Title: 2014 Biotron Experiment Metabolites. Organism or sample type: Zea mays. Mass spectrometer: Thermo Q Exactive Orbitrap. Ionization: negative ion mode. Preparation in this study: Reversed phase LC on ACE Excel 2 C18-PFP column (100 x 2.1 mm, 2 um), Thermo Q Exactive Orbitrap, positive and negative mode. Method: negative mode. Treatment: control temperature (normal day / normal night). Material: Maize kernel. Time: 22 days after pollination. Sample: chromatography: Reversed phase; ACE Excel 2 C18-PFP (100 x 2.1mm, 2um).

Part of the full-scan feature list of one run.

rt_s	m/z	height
948	326.2333	4.3e4
948	938.5365	3.4e4
948	113.0170	4.2e4
948	927.5142	3.9e4
950	112.9723	7.2e4
950	112.9534	3.9e4
950	844.5203	3.9e4
950	100.9607	1.4e5
950	909.5021	8.3e4
951	142.9817	1.8e5
951	860.5304	7.4e4
951	925.5085	1.9e5
951	313.0783	4.7e4
952	239.0597	8.3e4
952	859.5249	2.5e5
952	140.9861	2.1e5
952	142.9817	1.9e5
952	894.5129	3.8e4
953	926.5110	1.0e5
953	827.5335	9.4e4
954	748.5172	9.4e4
954	142.9817	1.7e5
954	712.5339	8.0e4
954	826.5301	1.7e5
956	140.9861	1.9e5
956	392.3168	5.0e4
956	112.9540	4.4e4
956	271.2274	7.8e4
958	140.9861	1.9e5
958	908.5599	3.2e4
959	98.9553	1.2e5
960	106.0408	8.0e4
960	142.9817	1.8e5
961	140.9861	2.0e5
962	356.1864	1.8e5
962	815.4979	8.2e4
963	426.9234	3.5e4
964	973.5636	9.4e4
964	987.6090	3.2e4
965	98.9553	1.1e5
